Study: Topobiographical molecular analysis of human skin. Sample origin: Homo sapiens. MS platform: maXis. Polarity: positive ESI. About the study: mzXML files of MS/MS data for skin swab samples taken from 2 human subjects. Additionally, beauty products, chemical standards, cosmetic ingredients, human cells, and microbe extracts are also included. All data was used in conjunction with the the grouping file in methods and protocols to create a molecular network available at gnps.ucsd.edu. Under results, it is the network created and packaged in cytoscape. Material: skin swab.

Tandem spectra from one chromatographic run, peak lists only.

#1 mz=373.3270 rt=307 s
371.2818[5]; 353.2097[5]
327.2925[5]; 295.1532[4]
262.1040[5]; 256.1259[6]
255.2510[13]; 254.2480[100]
193.1264[5]; 193.0491[4]
159.9678[5]; 141.0869[5]
121.1020[4]; 105.0305[4]

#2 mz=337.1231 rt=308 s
335.2193[100]; 294.0953[39]
266.1248[45]; 251.1643[49]
249.1863[43]; 247.0473[39]
234.1791[39]; 209.0582[39]
207.1366[39]; 160.1430[45]
159.0363[39]; 124.9899[39]
99.0563[43]

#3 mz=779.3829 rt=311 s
454.9215[6]; 439.2010[11]
438.1993[38]; 437.1928[100]
432.2283[13]; 366.1342[7]
365.1312[13]; 364.1828[6]
301.1608[6]; 268.2606[9]
222.1318[6]; 187.0985[6]
119.0866[6]; 110.9722[6]

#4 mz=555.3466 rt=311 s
535.2937[9]; 521.3515[9]
468.2494[9]; 457.2419[17]
456.2328[13]; 315.1621[9]
227.1275[9]; 213.1252[9]
153.0954[9]; 146.0975[9]
141.1135[100]; 120.0889[8]
119.0822[12]; 105.0753[13]

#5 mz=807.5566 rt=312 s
599.9520[7]; 437.1935[13]
410.2783[9]; 395.3095[23]
394.3104[67]; 393.3080[100]
393.2245[10]; 390.2995[15]
335.3035[20]; 313.1006[6]
291.2461[12]; 290.2439[18]
269.2753[15]; 268.2624[16]

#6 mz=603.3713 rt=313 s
586.3301[17]; 585.3275[55]
568.3163[20]; 567.3185[54]
549.3110[11]; 416.2365[30]
415.2328[100]; 398.2249[13]
397.2209[58]; 228.1311[12]
227.1269[59]; 153.0910[11]
125.0962[12]; 107.0857[12]

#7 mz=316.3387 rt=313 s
310.1176[28]; 288.1454[30]
279.2312[41]; 197.1534[29]
184.0462[30]; 150.0578[42]
149.0597[100]; 143.1043[54]
137.1340[29]; 105.0347[29]

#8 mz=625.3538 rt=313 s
599.5433[54]; 438.2009[54]
366.1470[100]; 341.2339[68]
340.0083[61]; 337.1564[51]
337.1032[85]; 273.9544[59]
211.0954[51]; 202.1113[54]
189.1108[51]; 127.1082[49]
125.0944[56]; 91.0545[49]

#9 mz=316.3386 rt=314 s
314.3183[26]; 296.2232[16]
266.1590[13]; 241.1641[12]
223.1642[15]; 153.0044[14]
150.0623[12]; 149.0591[100]
138.1347[12]; 123.1165[14]
106.0865[43]; 105.0334[40]
104.0649[14]; 93.0708[14]

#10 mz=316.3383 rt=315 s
314.3260[32]; 314.2787[19]
296.3017[18]; 288.2059[15]
230.0920[18]; 217.9439[15]
177.0896[15]; 173.1301[15]
156.0069[15]; 150.0630[17]
149.0589[100]; 106.0885[29]
105.0317[22]; 95.0549[16]

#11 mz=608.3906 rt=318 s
474.2903[7]; 367.1420[11]
366.1362[16]; 365.2445[8]
365.1364[100]; 363.2176[8]
280.1091[6]; 273.1421[6]
227.1317[8]; 195.1110[7]
147.0892[7]; 144.0739[7]
125.0610[7]; 107.0841[7]

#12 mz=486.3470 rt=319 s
296.1786[4]; 266.2073[11]
245.2308[22]; 244.2277[100]
243.1008[7]

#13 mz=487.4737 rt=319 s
266.2058[11]; 245.2303[22]
244.2268[100]; 227.2010[5]

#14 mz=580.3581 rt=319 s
577.3232[8]; 562.7291[5]
339.1079[9]; 338.1117[13]
337.1042[100]; 335.2159[7]
317.1556[6]; 268.2256[6]
266.2074[7]; 227.2185[5]
226.2097[6]; 195.0456[5]
189.0860[6]; 159.0787[6]

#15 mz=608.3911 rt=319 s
608.3961[6]; 482.2379[5]
371.2008[6]; 367.1386[10]
366.1381[19]; 365.1366[100]
363.2231[7]; 291.1870[5]
276.7848[5]; 229.0743[5]
227.1286[6]; 214.0431[5]
202.0489[5]; 137.0617[6]

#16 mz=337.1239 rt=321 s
335.2216[100]; 335.1281[20]
307.1382[16]; 294.0338[16]
291.1465[14]; 267.1979[18]
246.2260[19]; 229.0895[14]
196.1134[17]; 181.1607[16]
141.9602[15]; 123.1165[18]
105.0343[15]

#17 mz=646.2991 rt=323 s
337.1048[100]; 332.1486[5]
316.1266[5]; 315.1225[17]
149.0596[36]

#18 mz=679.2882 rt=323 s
487.1712[7]; 427.7304[6]
366.1385[34]; 365.1342[100]
355.2049[7]; 338.1086[22]
337.1043[56]; 267.1101[7]
225.0213[7]; 189.1271[7]
170.7942[6]; 149.0596[6]
149.0390[6]; 135.0813[6]

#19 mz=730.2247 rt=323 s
514.9702[11]; 435.0784[17]
434.0746[73]; 417.0678[27]
416.0646[100]; 413.2686[12]
338.0972[11]; 337.0910[18]
266.0584[11]; 215.0257[12]
197.0168[14]; 178.9963[12]
160.9895[18]; 149.0590[45]

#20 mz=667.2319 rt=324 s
649.2982[7]; 489.2139[5]
483.0069[5]; 356.0843[7]
355.0757[17]; 354.0821[31]
353.0787[100]; 272.0490[6]
212.0323[6]; 206.0420[6]
149.0560[5]; 105.0325[6]
101.9622[6]; 97.0697[7]

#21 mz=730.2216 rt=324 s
435.0765[25]; 434.0760[100]
419.2475[10]; 417.0672[16]
416.0652[81]; 357.1560[9]
284.0866[9]; 215.0201[12]
197.0116[9]; 178.9995[20]
149.0591[46]; 119.0583[9]
105.0346[13]; 104.8492[9]

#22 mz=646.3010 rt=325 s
337.1045[100]; 315.1216[15]
150.0631[4]; 149.0596[27]

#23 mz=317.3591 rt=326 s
263.2348[4]; 150.0624[29]
149.0597[100]; 107.0384[6]
106.0364[10]; 105.0329[26]

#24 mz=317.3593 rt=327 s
150.0629[19]; 149.0593[100]
105.0331[19]

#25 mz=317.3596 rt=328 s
298.3105[5]; 245.2305[7]
165.1666[5]; 155.0572[5]
153.1263[5]; 150.0620[18]
149.0598[100]; 133.0847[5]
125.0948[7]; 119.0913[6]
112.1207[5]; 111.1186[5]
105.0334[24]; 99.1215[5]

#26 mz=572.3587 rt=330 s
415.1717[8]; 375.2223[8]
311.1292[10]; 291.1390[9]
290.1501[10]; 289.1425[100]
258.2403[13]; 240.0198[8]
194.1138[9]; 183.1059[8]
147.1181[7]; 145.1018[9]
120.9586[8]; 113.1018[7]

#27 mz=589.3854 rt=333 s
479.2827[9]; 419.1961[9]
399.2430[9]; 323.1368[9]
311.1280[12]; 308.1599[9]
307.1710[8]; 306.1768[9]
290.1498[11]; 289.1438[100]
287.9495[9]; 285.1897[8]
227.1324[9]; 170.1219[9]

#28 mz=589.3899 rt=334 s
399.2320[13]; 397.2206[13]
365.1357[8]; 311.1307[10]
307.1651[8]; 290.1536[22]
289.1430[100]; 286.1793[8]
228.1307[12]; 227.1362[8]
149.0585[8]; 120.9532[8]
119.0844[9]; 109.0620[10]

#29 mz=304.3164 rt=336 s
287.2279[55]; 279.1184[52]
269.2263[47]; 213.2354[52]
212.2364[100]; 200.1178[58]
189.1216[55]; 136.9175[60]
113.0574[100]; 91.0526[47]

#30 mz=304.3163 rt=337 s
288.1149[41]; 287.1640[48]
279.2314[43]; 243.1224[35]
219.1373[37]; 212.2359[100]
133.0326[35]; 113.0616[39]

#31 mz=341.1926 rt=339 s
339.1057[8]; 326.1491[15]
325.1470[39]; 193.1115[10]
192.1101[17]; 191.1059[100]
173.0962[17]; 164.0787[11]
163.0747[24]; 147.0771[13]
145.0635[11]; 135.0816[20]
133.0651[28]; 105.0323[12]

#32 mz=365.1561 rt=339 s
363.2144[6]; 363.1574[100]
347.0314[4]; 243.1022[6]
240.0999[5]; 153.0707[4]
150.0577[4]; 135.0812[5]

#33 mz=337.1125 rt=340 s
335.2177[71]; 335.1496[86]
331.2122[75]; 325.1432[61]
324.0402[79]; 315.0030[100]
314.6678[68]; 248.2108[71]
183.1354[71]; 167.1476[75]
127.1147[68]; 123.1186[86]

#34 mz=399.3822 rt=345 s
297.2964[23]; 296.2939[100]
191.1067[11]

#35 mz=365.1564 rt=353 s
363.1361[83]; 344.1780[66]
331.6829[100]; 266.1913[90]
243.1006[69]; 233.0394[72]
189.0068[72]

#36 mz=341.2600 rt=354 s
339.1070[22]; 325.3445[12]
263.1445[11]; 240.2230[11]
164.0826[17]; 164.0647[15]
163.1086[14]; 163.0763[57]
152.0680[13]; 139.0860[21]
138.0889[100]; 131.0359[11]
105.0335[29]; 99.0760[12]

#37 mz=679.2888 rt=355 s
624.4238[7]; 491.3403[6]
451.2060[6]; 366.1400[18]
365.1364[100]; 359.2784[7]
341.2402[8]; 338.1081[7]
337.2003[10]; 337.1065[82]
265.2516[7]; 177.1135[7]
167.1400[6]; 109.0994[9]

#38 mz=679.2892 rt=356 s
677.3383[13]; 652.0624[7]
565.7379[7]; 491.0715[8]
469.8670[7]; 451.1764[9]
366.1380[19]; 365.1353[63]
351.1884[7]; 338.1088[48]
337.1050[100]; 253.0234[7]
227.0599[6]; 116.1049[7]

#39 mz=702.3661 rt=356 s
365.1360[100]; 343.1518[10]
164.0782[5]; 163.0748[30]
105.0343[6]

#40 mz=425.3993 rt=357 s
325.3230[4]; 323.3156[25]
322.3103[100]; 228.8549[4]
227.1977[4]; 225.1138[4]
221.1373[5]; 175.0978[4]

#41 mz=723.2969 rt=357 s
489.2448[9]; 441.7372[9]
385.2668[100]; 381.1104[33]
369.8388[10]; 365.1366[10]
339.1107[9]; 249.1171[9]
242.1593[9]; 201.1204[9]
196.0968[8]; 163.0782[8]
138.0892[14]; 105.0346[8]

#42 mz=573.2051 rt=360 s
538.0197[82]; 517.2552[86]
453.1841[82]; 381.2191[75]
360.1567[86]; 337.1092[82]
279.2711[75]; 257.1097[75]
249.7920[100]; 226.1439[79]
207.1735[86]; 188.1004[89]
163.1466[93]; 150.0625[82]

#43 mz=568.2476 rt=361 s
469.3496[9]; 467.0996[9]
342.1039[11]; 341.0994[66]
339.2825[9]; 311.2211[8]
277.2182[8]; 194.0891[10]
193.0848[58]; 191.1475[8]
150.0624[18]; 149.0596[100]
133.1013[8]; 105.0332[28]

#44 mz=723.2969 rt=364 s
642.3206[5]; 542.2384[7]
524.3287[5]; 499.0335[6]
383.1139[18]; 382.1140[37]
381.1102[100]; 380.1602[6]
379.1491[6]; 377.2198[5]
338.0239[5]; 258.9748[6]
177.1107[6]; 109.1014[5]

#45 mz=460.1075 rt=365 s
414.0762[24]; 338.0450[13]
323.1588[19]; 310.0450[12]
309.2035[20]; 253.1495[13]
252.0079[11]; 192.1099[21]
191.1080[100]; 163.0755[38]
136.0806[11]; 135.0801[35]
107.0510[14]; 105.0340[15]

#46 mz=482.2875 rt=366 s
480.2657[40]; 444.0887[72]
336.6585[50]; 330.0051[44]
326.1771[38]; 214.0928[40]
193.1512[46]; 172.1063[52]
170.0779[46]; 157.0990[50]
141.1128[100]; 139.0498[40]
112.0921[48]; 105.0336[74]

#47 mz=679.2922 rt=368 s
671.4139[7]; 549.7314[8]
367.1465[8]; 366.1364[24]
365.1342[100]; 355.2159[8]
351.1991[7]; 338.1156[11]
337.1011[22]; 335.2005[7]
273.1977[8]; 231.1492[7]
215.0681[7]; 105.0317[9]

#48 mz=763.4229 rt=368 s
761.2072[8]; 437.0865[9]
436.0918[8]; 435.0836[7]
423.0988[9]; 422.2337[39]
421.2322[100]; 367.1364[6]
366.1447[10]; 365.1358[28]
321.1462[15]; 221.0555[14]
146.9782[10]; 115.0767[6]

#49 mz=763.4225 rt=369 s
761.3168[5]; 761.2360[6]
437.0898[6]; 436.0900[6]
435.0786[5]; 426.2552[6]
423.2382[11]; 423.0935[10]
422.2374[34]; 421.2320[100]
366.1378[11]; 365.1346[28]
197.0108[5]; 107.0840[5]

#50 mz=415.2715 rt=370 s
399.2188[12]; 397.3031[20]
324.1868[9]; 265.1787[54]
251.8480[9]; 192.1067[28]
191.1068[100]; 173.0939[24]
163.0715[10]; 148.0914[9]
147.0815[8]; 145.0993[8]
135.0834[15]; 131.1041[9]

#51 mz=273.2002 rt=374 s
256.1809[50]; 255.7503[19]
255.1733[100]; 244.9609[21]
226.1289[39]; 225.1263[62]
211.1096[19]; 197.1322[24]
195.0845[22]; 182.1118[34]
175.1239[20]; 158.9634[34]
157.1021[46]; 141.0708[32]

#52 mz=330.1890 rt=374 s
313.1407[9]; 219.1018[8]
205.0866[37]; 167.9995[8]
151.0293[20]; 150.0280[31]
149.0851[8]; 149.0585[43]
149.0225[100]; 135.0835[8]
121.0257[17]; 105.0330[12]
93.0650[11]; 91.0546[22]

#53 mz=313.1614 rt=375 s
295.2421[6]; 227.1225[7]
205.0833[9]; 168.0432[7]
153.1673[8]; 150.0625[8]
150.0272[16]; 149.0606[26]
149.0230[100]; 137.1269[6]
121.0429[8]; 105.0336[7]
92.0572[6]; 91.0538[36]

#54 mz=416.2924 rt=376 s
336.3105[7]; 320.2867[23]
319.2837[100]; 257.2443[5]
151.0966[24]; 133.0865[6]

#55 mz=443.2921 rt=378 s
407.2804[7]; 372.2089[10]
364.3106[41]; 363.3101[100]
257.2476[9]; 221.9390[8]
196.1333[6]; 195.1226[29]
187.1118[7]; 177.1098[11]
163.0755[7]; 133.0841[11]
123.1186[7]; 111.1145[7]

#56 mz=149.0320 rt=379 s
147.1132[24]; 130.9653[26]
130.0086[19]; 128.9708[24]
121.0278[100]; 105.0329[25]
93.0343[25]; 91.9445[29]

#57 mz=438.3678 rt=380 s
423.3665[4]; 421.3192[11]
372.1938[5]; 289.0605[5]
229.2039[5]; 228.2063[12]
227.1996[100]; 156.9619[5]
151.1117[5]; 141.1112[5]

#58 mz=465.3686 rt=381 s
437.1927[11]; 424.2355[7]
411.2960[7]; 386.2941[10]
385.2943[100]; 380.1842[8]
363.3560[6]; 248.1170[8]
246.1199[9]; 231.0950[7]
228.1987[12]; 227.2000[45]
133.0899[9]; 130.0772[7]

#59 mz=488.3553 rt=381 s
486.8070[65]; 486.3597[87]
485.2836[45]; 427.1014[68]
419.1855[58]; 407.0412[61]
392.7409[61]; 365.1514[71]
201.1626[61]; 166.1288[61]
166.0929[100]; 131.9752[65]
93.9494[71]

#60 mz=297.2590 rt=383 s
279.2309[22]; 275.2498[18]
261.2206[14]; 257.2456[25]
252.2355[19]; 251.2351[85]
184.1420[27]; 183.1384[100]
169.1590[21]; 147.1195[13]
141.1240[10]; 117.0924[11]
107.0860[10]; 95.0862[12]
